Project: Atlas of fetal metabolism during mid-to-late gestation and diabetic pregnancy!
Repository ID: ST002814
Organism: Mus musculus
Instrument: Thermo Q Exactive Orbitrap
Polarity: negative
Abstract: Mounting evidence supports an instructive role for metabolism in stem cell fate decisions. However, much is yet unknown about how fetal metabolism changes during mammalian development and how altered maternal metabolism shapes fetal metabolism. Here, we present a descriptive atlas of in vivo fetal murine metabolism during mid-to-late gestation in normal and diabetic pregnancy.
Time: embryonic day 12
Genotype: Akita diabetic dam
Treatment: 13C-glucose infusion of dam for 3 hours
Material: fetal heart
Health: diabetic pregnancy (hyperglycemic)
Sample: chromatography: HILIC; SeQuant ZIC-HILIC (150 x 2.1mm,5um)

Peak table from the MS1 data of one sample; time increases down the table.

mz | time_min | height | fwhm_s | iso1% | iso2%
165.942 | 11.76 | 1.4e4 | 107 | - | -
279.072 | 11.76 | 8.9e3 | 13 | - | -
94.992 | 11.81 | 8.1e4 | 34 | - | -
180.957 | 11.81 | 4.3e4 | 96 | - | -
312.010 | 11.81 | 3.8e4 | 93 | - | -
244.905 | 11.81 | 1.8e4 | 103 | - | -
224.019 | 11.81 | 1.1e4 | 14 | - | -
238.888 | 11.81 | 1.1e4 | 86 | - | -
182.896 | 11.87 | 3.9e4 | 34 | - | -
246.929 | 11.87 | 2.7e4 | 90 | - | -
116.941 | 11.87 | 2.1e4 | 38 | - | -
305.994 | 11.87 | 1.6e4 | 96 | - | -
284.048 | 11.87 | 1.2e4 | 96 | - | -
521.981 | 11.87 | 1.1e4 | 34 | - | -
346.844 | 11.87 | 1.0e4 | 83 | - | -
134.972 | 11.87 | 8.9e3 | 96 | - | -
176.941 | 11.93 | 3.8e4 | 100 | - | -
140.981 | 11.93 | 3.4e4 | 17 | - | -
390.951 | 11.93 | 2.4e4 | 17 | - | -
183.030 | 11.93 | 1.8e4 | 31 | - | -
262.907 | 11.93 | 1.6e4 | 86 | - | -
306.897 | 11.93 | 1.2e4 | 83 | - | -
189.957 | 11.93 | 9.0e3 | 86 | - | -
195.905 | 11.99 | 1.3e5 | 54 | 8 | -
222.914 | 11.99 | 7.2e4 | 96 | - | -
228.931 | 11.99 | 6.7e4 | 93 | - | -
272.883 | 11.99 | 6.1e4 | 41 | - | -
156.920 | 11.99 | 3.0e4 | 57 | - | -
316.044 | 11.99 | 1.4e4 | 100 | - | -
485.197 | 11.99 | 1.4e4 | 24 | - | -
236.887 | 11.99 | 1.4e4 | 57 | - | -
179.034 | 11.99 | 1.2e4 | 62 | - | -
367.109 | 11.99 | 1.1e4 | 21 | - | -
185.117 | 11.99 | 1.1e4 | 478 | - | -
312.901 | 11.99 | 1.1e4 | 83 | - | -
421.122 | 11.99 | 1.0e4 | 21 | - | -
139.974 | 11.99 | 1.0e4 | 93 | - | -
142.962 | 11.99 | 1.0e4 | 100 | - | -
172.885 | 11.99 | 9.9e3 | 28 | - | -
258.868 | 11.99 | 8.7e3 | 24 | - | -
323.145 | 12.04 | 1.5e5 | 24 | 12 | -
114.933 | 12.04 | 1.1e5 | 51 | - | -
182.991 | 12.04 | 7.8e4 | 212 | - | -
118.925 | 12.04 | 5.7e4 | 57 | - | -
192.910 | 12.04 | 4.2e4 | 57 | - | -
241.009 | 12.04 | 3.4e4 | 37 | - | -
345.127 | 12.04 | 3.3e4 | 24 | - | -
196.902 | 12.04 | 2.9e4 | 54 | - | -
316.889 | 12.04 | 2.7e4 | 67 | - | -
134.893 | 12.04 | 2.4e4 | 61 | - | -
196.894 | 12.04 | 2.3e4 | 67 | - | -
294.903 | 12.04 | 2.3e4 | 93 | - | -
99.924 | 12.04 | 2.2e4 | 77 | - | -
182.899 | 12.04 | 2.0e4 | 21 | - | -
328.878 | 12.04 | 1.4e4 | 83 | - | -
273.882 | 12.04 | 1.3e4 | 44 | - | -
204.004 | 12.04 | 1.2e4 | 21 | - | -
172.916 | 12.04 | 1.0e4 | 86 | - | -
256.890 | 12.04 | 1.0e4 | 79 | - | -
290.016 | 12.04 | 1.0e4 | 83 | - | -
280.904 | 12.04 | 1.0e4 | 55 | - | -
443.104 | 12.04 | 9.4e3 | 14 | - | -
280.881 | 12.04 | 9.2e3 | 76 | - | -
234.925 | 12.04 | 9.1e3 | 89 | - | -
355.097 | 12.04 | 8.9e3 | 86 | - | -
188.953 | 12.04 | 8.9e3 | 51 | - | -
334.895 | 12.04 | 8.8e3 | 58 | - | -
240.022 | 12.04 | 8.6e3 | 96 | - | -
214.933 | 12.04 | 8.1e3 | 41 | - | -
178.902 | 12.10 | 3.9e4 | 74 | - | -
138.909 | 12.10 | 3.7e4 | 47 | - | -
216.853 | 12.10 | 2.4e4 | 37 | - | -
194.951 | 12.10 | 2.1e4 | 86 | - | -
268.071 | 12.10 | 2.0e4 | 103 | - | -
176.009 | 12.10 | 1.4e4 | 17 | - | -
244.874 | 12.10 | 1.3e4 | 37 | - | -
116.961 | 12.10 | 1.0e4 | 28 | - | -
156.948 | 12.10 | 1.0e4 | 103 | - | -
154.958 | 12.10 | 9.1e3 | 61 | - | -
141.965 | 12.10 | 8.7e3 | 79 | - | -
116.912 | 12.16 | 2.6e4 | 21 | - | -
300.902 | 12.16 | 1.5e4 | 34 | - | -
200.956 | 12.16 | 1.3e4 | 93 | - | -
320.895 | 12.16 | 1.2e4 | 34 | - | -
116.931 | 12.16 | 1.1e4 | 61 | - | -
222.924 | 12.16 | 8.8e3 | 27 | - | -
182.935 | 12.22 | 8.7e4 | 27 | - | -
174.987 | 12.22 | 1.3e4 | 17 | - | -
322.883 | 12.22 | 8.7e3 | 21 | - | -
210.003 | 12.27 | 1.5e5 | 20 | 10 | -
112.003 | 12.27 | 8.8e4 | 20 | - | -
183.988 | 12.27 | 6.0e4 | 23 | - | -
116.914 | 12.27 | 2.2e4 | 50 | - | -
182.927 | 12.27 | 1.4e4 | 27 | - | -
169.086 | 12.27 | 1.0e4 | 81 | - | -
237.003 | 12.27 | 9.6e3 | 17 | - | -
328.016 | 12.33 | 1.9e4 | 61 | - | -
249.003 | 12.33 | 1.4e4 | 16 | - | -
185.008 | 12.38 | 3.4e4 | 20 | - | -
160.934 | 12.38 | 3.1e4 | 63 | - | -
357.026 | 12.38 | 2.6e4 | 36 | - | -
385.015 | 12.38 | 2.2e4 | 26 | - | -
281.021 | 12.38 | 1.7e4 | 33 | - | -
265.044 | 12.38 | 1.6e4 | 36 | - | -
321.014 | 12.38 | 1.5e4 | 36 | - | -
269.023 | 12.38 | 1.5e4 | 43 | - | -
226.108 | 12.38 | 1.2e4 | 457 | - | -
389.023 | 12.38 | 1.2e4 | 26 | - | -
166.078 | 12.38 | 1.1e4 | 23 | - | -
305.036 | 12.38 | 1.0e4 | 29 | - | -
303.012 | 12.38 | 9.9e3 | 23 | - | -
175.023 | 12.38 | 9.6e3 | 13 | - | -
72.008 | 12.38 | 9.1e3 | 215 | - | -
393.002 | 12.38 | 9.0e3 | 33 | - | -
132.966 | 12.38 | 8.9e3 | 393 | - | -
115.919 | 12.44 | 1.1e5 | 23 | 9 | -
245.023 | 12.44 | 7.4e4 | 23 | - | -
291.054 | 12.44 | 5.9e4 | 29 | - | -
285.037 | 12.44 | 5.9e4 | 36 | - | -
356.185 | 12.44 | 3.7e4 | 29 | - | -
331.183 | 12.44 | 3.3e4 | 23 | - | -
319.062 | 12.44 | 2.8e4 | 23 | - | -
351.182 | 12.44 | 2.7e4 | 20 | - | -
145.091 | 12.44 | 2.0e4 | 20 | - | -
476.144 | 12.44 | 1.9e4 | 29 | - | -
212.088 | 12.44 | 1.8e4 | 29 | - | -
455.126 | 12.44 | 1.7e4 | 20 | - | -
345.059 | 12.44 | 1.5e4 | 26 | - | -
243.074 | 12.44 | 1.4e4 | 20 | - | -
188.092 | 12.44 | 1.4e4 | 125 | - | -
281.030 | 12.44 | 1.4e4 | 26 | - | -
285.015 | 12.44 | 1.3e4 | 20 | - | -
208.976 | 12.44 | 1.3e4 | 13 | - | -
116.919 | 12.44 | 1.1e4 | 20 | - | -
301.064 | 12.44 | 1.1e4 | 30 | - | -
440.105 | 12.44 | 1.1e4 | 33 | - | -
199.069 | 12.44 | 9.9e3 | 20 | - | -
498.125 | 12.44 | 9.4e3 | 26 | - | -
143.081 | 12.44 | 9.2e3 | 26 | - | -
306.997 | 12.44 | 8.8e3 | 13 | - | -
433.130 | 12.44 | 8.1e3 | 16 | - | -
185.089 | 12.49 | 2.3e5 | 29 | 6 | -
313.185 | 12.49 | 2.3e5 | 23 | 12 | -
265.056 | 12.49 | 1.9e5 | 26 | 7 | -
198.987 | 12.49 | 1.5e5 | 20 | - | -
229.080 | 12.49 | 1.0e5 | 29 | 7 | -
219.065 | 12.49 | 9.8e4 | 29 | - | -
203.088 | 12.49 | 8.3e4 | 29 | 10 | 16
182.937 | 12.49 | 8.3e4 | 20 | - | -
182.987 | 12.49 | 7.3e4 | 67 | - | -
251.062 | 12.49 | 6.3e4 | 26 | - | -
287.038 | 12.49 | 5.8e4 | 29 | - | -
234.003 | 12.49 | 5.6e4 | 23 | - | -
188.993 | 12.49 | 4.9e4 | 26 | - | -
223.087 | 12.49 | 4.6e4 | 33 | 18 | -
269.072 | 12.49 | 4.5e4 | 26 | - | -
334.141 | 12.49 | 4.1e4 | 29 | - | -
118.049 | 12.49 | 3.4e4 | 29 | - | -
433.143 | 12.49 | 3.2e4 | 20 | - | -
225.998 | 12.49 | 3.2e4 | 23 | - | -
243.080 | 12.49 | 2.9e4 | 33 | - | -
419.149 | 12.49 | 2.7e4 | 20 | - | -
347.160 | 12.49 | 2.7e4 | 20 | - | -
413.131 | 12.49 | 2.6e4 | 23 | - | -
353.177 | 12.49 | 2.5e4 | 16 | - | -
206.008 | 12.49 | 2.5e4 | 20 | - | -
201.032 | 12.49 | 2.3e4 | 26 | - | -
241.085 | 12.49 | 2.3e4 | 20 | - | -
100.932 | 12.49 | 2.2e4 | 20 | - | -
371.175 | 12.49 | 2.1e4 | 20 | - | -
139.006 | 12.49 | 2.0e4 | 351 | - | -
156.065 | 12.49 | 2.0e4 | 312 | - | -
146.094 | 12.49 | 1.9e4 | 16 | - | -
453.124 | 12.49 | 1.9e4 | 23 | - | -
263.080 | 12.49 | 1.7e4 | 36 | - | -
310.005 | 12.49 | 1.5e4 | 26 | - | -
417.153 | 12.49 | 1.4e4 | 20 | - | -
427.126 | 12.49 | 1.4e4 | 16 | - | -
267.036 | 12.49 | 1.4e4 | 23 | - | -
154.997 | 12.49 | 1.4e4 | 13 | - | -
337.185 | 12.49 | 1.3e4 | 33 | - | -
252.081 | 12.49 | 1.2e4 | 33 | - | -
411.149 | 12.49 | 1.2e4 | 20 | - | -
361.149 | 12.49 | 1.1e4 | 410 | - | -
233.102 | 12.49 | 1.0e4 | 174 | - | -
397.167 | 12.49 | 1.0e4 | 16 | - | -
307.028 | 12.49 | 1.0e4 | 13 | - | -
245.054 | 12.49 | 9.1e3 | 13 | - | -
449.107 | 12.49 | 9.0e3 | 16 | - | -
315.060 | 12.49 | 8.9e3 | 16 | - | -
459.141 | 12.49 | 8.0e3 | 16 | - | -
332.064 | 12.49 | 8.0e3 | 60 | - | -
252.014 | 12.55 | 4.9e4 | 16 | - | -
327.031 | 12.55 | 2.1e4 | 33 | - | -
269.060 | 12.55 | 1.7e4 | 29 | - | -
190.013 | 12.55 | 1.5e4 | 30 | - | -
374.133 | 12.55 | 1.5e4 | 33 | - | -
100.021 | 12.55 | 1.3e4 | 501 | - | -
278.920 | 12.55 | 1.3e4 | 70 | - | -
137.990 | 12.55 | 1.2e4 | 122 | - | -
242.103 | 12.55 | 9.7e3 | 174 | - | -
447.007 | 12.55 | 8.7e3 | 16 | - | -
349.030 | 12.55 | 8.6e3 | 23 | - | -
227.092 | 12.55 | 8.0e3 | 13 | - | -
320.061 | 12.60 | 1.6e5 | 16 | 12 | -
342.043 | 12.60 | 3.2e4 | 16 | - | -
302.051 | 12.60 | 3.2e4 | 16 | - | -
309.052 | 12.60 | 2.1e4 | 33 | - | -
145.115 | 12.60 | 2.0e4 | 23 | - | -
233.029 | 12.60 | 1.7e4 | 23 | - | -
170.081 | 12.60 | 1.5e4 | 570 | - | -
200.002 | 12.60 | 1.4e4 | 56 | - | -
159.526 | 12.60 | 1.4e4 | 13 | - | -
289.059 | 12.60 | 1.3e4 | 43 | - | -
396.165 | 12.60 | 9.5e3 | 26 | - | -
260.128 | 12.60 | 9.0e3 | 386 | - | -
97.028 | 12.60 | 8.8e3 | 47 | - | -
198.953 | 12.65 | 8.0e4 | 139 | - | -
351.009 | 12.65 | 2.4e4 | 36 | - | -
293.175 | 12.65 | 2.0e4 | 397 | - | -
184.986 | 12.65 | 2.0e4 | 37 | - | -
391.001 | 12.65 | 1.2e4 | 33 | - | -
126.998 | 12.65 | 9.9e3 | 74 | - | -
237.907 | 12.65 | 9.5e3 | 17 | - | -
164.034 | 12.65 | 8.7e3 | 345 | - | -
138.986 | 12.71 | 4.6e4 | 115 | - | -
220.935 | 12.71 | 4.5e4 | 153 | - | -
160.968 | 12.71 | 2.8e4 | 132 | - | -
276.931 | 12.71 | 2.0e4 | 122 | - | -
258.920 | 12.71 | 1.9e4 | 150 | - | -
241.993 | 12.71 | 1.7e4 | 17 | - | -
306.166 | 12.71 | 1.5e4 | 23 | - | -
339.199 | 12.71 | 1.4e4 | 444 | - | -
199.953 | 12.71 | 9.4e3 | 104 | - | -
248.079 | 12.71 | 8.9e3 | 33 | - | -
143.914 | 12.76 | 1.1e5 | 99 | - | -
164.983 | 12.76 | 3.9e4 | 90 | - | -
200.942 | 12.82 | 2.1e4 | 143 | - | -
184.936 | 12.82 | 1.9e4 | 33 | - | -
163.986 | 12.82 | 1.9e4 | 87 | - | -
197.957 | 12.82 | 1.9e4 | 125 | - | -
242.960 | 12.82 | 1.2e4 | 94 | - | -
182.937 | 12.88 | 7.0e4 | 17 | - | -
182.896 | 12.88 | 4.1e4 | 40 | - | -
341.191 | 12.88 | 3.3e4 | 24 | - | -
129.999 | 12.88 | 1.2e4 | 492 | - | -
363.173 | 12.88 | 1.0e4 | 14 | - | -
173.129 | 12.93 | 3.0e4 | 30 | - | -
144.914 | 12.93 | 1.2e4 | 153 | - | -
313.021 | 12.93 | 8.6e3 | 20 | - | -
384.191 | 12.99 | 9.0e4 | 27 | 15 | -
279.068 | 12.99 | 7.9e4 | 34 | 12 | -
225.998 | 12.99 | 5.4e4 | 17 | - | -
182.008 | 12.99 | 4.1e4 | 20 | - | -
173.077 | 12.99 | 2.9e4 | 17 | - | -
112.936 | 12.99 | 2.9e4 | 24 | - | -
211.059 | 12.99 | 2.8e4 | 30 | - | -
173.097 | 12.99 | 1.8e4 | 27 | - | -
558.302 | 12.99 | 1.0e4 | 17 | - | -
309.027 | 12.99 | 1.0e4 | 20 | - | -
222.084 | 12.99 | 1.0e4 | 20 | - | -
406.173 | 12.99 | 1.0e4 | 24 | - | -
543.309 | 12.99 | 9.5e3 | 14 | - | -
173.113 | 12.99 | 9.4e3 | 14 | - | -
580.284 | 12.99 | 9.3e3 | 14 | - | -
131.081 | 13.04 | 2.3e5 | 27 | 6 | -
182.960 | 13.04 | 1.8e5 | 50 | - | -
369.197 | 13.04 | 1.5e5 | 20 | 12 | -
235.078 | 13.04 | 1.1e5 | 30 | 7 | -
347.215 | 13.04 | 9.7e4 | 20 | 16 | -
293.063 | 13.04 | 9.7e4 | 30 | - | -
182.935 | 13.04 | 8.0e4 | 40 | - | -
271.081 | 13.04 | 7.6e4 | 30 | - | -
229.061 | 13.04 | 7.0e4 | 30 | - | -
301.050 | 13.04 | 6.4e4 | 34 | - | -
178.059 | 13.04 | 6.4e4 | 30 | - | -
257.086 | 13.04 | 5.6e4 | 30 | - | -
174.101 | 13.04 | 5.0e4 | 27 | - | -
225.003 | 13.04 | 4.7e4 | 20 | - | -
362.147 | 13.04 | 4.5e4 | 30 | - | -
315.044 | 13.04 | 4.4e4 | 34 | - | -
213.083 | 13.04 | 4.4e4 | 30 | - | -
391.179 | 13.04 | 4.4e4 | 20 | - | -
295.033 | 13.04 | 4.0e4 | 30 | - | -
251.093 | 13.04 | 3.3e4 | 30 | - | -
253.076 | 13.04 | 3.3e4 | 30 | - | -
184.932 | 13.04 | 2.7e4 | 81 | - | -
156.076 | 13.04 | 2.7e4 | 27 | - | -
335.025 | 13.04 | 2.2e4 | 31 | - | -
521.326 | 13.04 | 2.1e4 | 14 | - | -
445.192 | 13.04 | 2.0e4 | 20 | - | -
319.048 | 13.04 | 1.7e4 | 34 | - | -
467.174 | 13.04 | 1.7e4 | 17 | - | -
104.999 | 13.04 | 1.7e4 | 129 | - | -
385.161 | 13.04 | 1.5e4 | 17 | - | -
373.065 | 13.04 | 1.5e4 | 27 | - | -
475.162 | 13.04 | 1.4e4 | 17 | - | -
317.023 | 13.04 | 1.2e4 | 31 | - | -
331.009 | 13.04 | 1.1e4 | 34 | - | -
377.036 | 13.04 | 1.1e4 | 24 | - | -
251.052 | 13.04 | 1.1e4 | 27 | - | -
391.166 | 13.04 | 1.0e4 | 14 | - | -
504.150 | 13.04 | 9.1e3 | 13 | - | -
365.190 | 13.04 | 8.9e3 | 20 | - | -
273.076 | 13.04 | 8.4e3 | 24 | - | -
337.026 | 13.10 | 1.6e4 | 34 | - | -
295.042 | 13.10 | 1.4e4 | 27 | - | -
384.129 | 13.10 | 1.3e4 | 27 | - | -
341.042 | 13.10 | 1.2e4 | 31 | - | -
489.156 | 13.10 | 1.1e4 | 17 | - | -
224.019 | 13.10 | 1.0e4 | 13 | - | -
315.032 | 13.10 | 9.7e3 | 24 | - | -
214.070 | 13.10 | 7.9e3 | 58 | - | -
209.008 | 13.16 | 5.4e4 | 20 | - | -
196.975 | 13.16 | 2.6e4 | 20 | - | -
173.080 | 13.16 | 2.1e4 | 37 | - | -
385.032 | 13.16 | 9.5e3 | 31 | - | -
187.904 | 13.16 | 9.4e3 | 109 | - | -
400.996 | 13.21 | 9.1e3 | 31 | - | -
264.943 | 13.21 | 8.9e3 | 81 | - | -
317.873 | 13.27 | 2.7e4 | 24 | - | -
198.966 | 13.27 | 8.6e3 | 100 | - | -
182.899 | 13.33 | 3.8e4 | 31 | - | -
184.953 | 13.33 | 1.8e4 | 34 | - | -
153.066 | 13.33 | 1.3e4 | 34 | - | -
219.939 | 13.33 | 1.3e4 | 150 | - | -
206.009 | 13.33 | 1.0e4 | 14 | - | -
260.928 | 13.38 | 1.7e4 | 102 | - | -
185.027 | 13.38 | 1.4e4 | 64 | - | -
320.895 | 13.38 | 1.3e4 | 68 | - | -
332.064 | 13.38 | 7.9e3 | 24 | - | -
167.943 | 13.44 | 1.2e4 | 243 | - | -
94.992 | 13.50 | 1.5e5 | 101 | - | -
182.930 | 13.50 | 3.2e4 | 31 | - | -
298.913 | 13.50 | 2.1e4 | 150 | - | -
261.003 | 13.56 | 2.3e4 | 21 | - | -
184.952 | 13.56 | 1.9e4 | 76 | - | -
249.094 | 13.56 | 1.7e4 | 27 | - | -
307.078 | 13.56 | 1.5e4 | 27 | - | -
398.207 | 13.56 | 1.1e4 | 21 | - | -
285.096 | 13.56 | 1.1e4 | 21 | - | -
222.924 | 13.56 | 8.2e3 | 74 | - | -
209.101 | 13.61 | 6.8e4 | 27 | - | -
293.084 | 13.61 | 1.1e4 | 24 | - | -
315.065 | 13.61 | 1.0e4 | 24 | - | -
329.060 | 13.61 | 9.6e3 | 24 | - | -
243.077 | 13.61 | 8.8e3 | 24 | - | -
225.003 | 13.67 | 9.8e4 | 24 | 9 | -
182.896 | 13.67 | 4.1e4 | 27 | - | -
182.947 | 13.67 | 2.1e4 | 41 | - | -
182.981 | 13.67 | 2.0e4 | 24 | - | -
180.988 | 13.73 | 1.3e4 | 65 | - | -
241.993 | 13.79 | 5.6e4 | 20 | - | -
258.004 | 13.84 | 2.1e4 | 24 | - | -
146.919 | 13.90 | 1.4e4 | 24 | - | -
94.992 | 13.96 | 1.8e5 | 27 | - | -
118.941 | 13.96 | 1.0e5 | 31 | - | -
282.855 | 13.96 | 9.5e4 | 28 | - | -
280.860 | 13.96 | 3.3e4 | 24 | - | -
358.850 | 13.96 | 3.2e4 | 24 | - | -
300.853 | 13.96 | 2.4e4 | 28 | - | -
380.831 | 13.96 | 2.2e4 | 42 | - | -
240.895 | 13.96 | 1.9e4 | 28 | - | -
316.830 | 13.96 | 1.8e4 | 24 | - | -
138.931 | 13.96 | 1.8e4 | 28 | - | -
294.848 | 13.96 | 1.5e4 | 24 | - | -
276.847 | 13.96 | 1.3e4 | 28 | - | -
378.842 | 13.96 | 1.3e4 | 21 | - | -
342.864 | 13.96 | 1.0e4 | 14 | - | -
298.829 | 13.96 | 1.0e4 | 28 | - | -
276.838 | 13.96 | 9.8e3 | 25 | - | -
248.079 | 13.96 | 8.5e3 | 96 | - | -
322.847 | 14.01 | 3.2e4 | 28 | - | -
471.960 | 14.01 | 2.8e4 | 24 | - | -
388.819 | 14.01 | 1.8e4 | 21 | - | -
493.943 | 14.01 | 1.6e4 | 24 | - | -
320.852 | 14.01 | 1.5e4 | 28 | - | -
278.871 | 14.01 | 1.4e4 | 28 | - | -
402.813 | 14.01 | 1.2e4 | 38 | - | -
240.870 | 14.01 | 8.6e3 | 100 | - | -
184.987 | 14.07 | 2.8e4 | 52 | - | -
166.076 | 14.07 | 1.3e4 | 133 | - | -
196.927 | 14.07 | 9.8e3 | 274 | - | -
225.003 | 14.19 | 8.8e4 | 21 | - | -
252.998 | 14.19 | 5.9e4 | 28 | - | -
182.897 | 14.19 | 3.8e4 | 70 | - | -
260.891 | 14.19 | 1.2e4 | 158 | - | -
184.989 | 14.25 | 2.3e4 | 97 | - | -
424.795 | 14.25 | 9.5e3 | 49 | - | -
158.924 | 14.31 | 1.9e5 | 28 | - | -
358.837 | 14.31 | 2.8e4 | 42 | - | -
137.939 | 14.31 | 2.6e4 | 586 | - | -
186.903 | 14.31 | 2.3e4 | 21 | - | -
402.800 | 14.31 | 1.2e4 | 21 | - | -
573.908 | 14.31 | 1.1e4 | 14 | - | -
418.778 | 14.31 | 8.9e3 | 14 | - | -
179.909 | 14.31 | 7.9e3 | 21 | - | -
340.839 | 14.37 | 1.8e5 | 24 | - | -
362.821 | 14.37 | 6.1e4 | 24 | - | -
384.803 | 14.37 | 2.8e4 | 24 | - | -
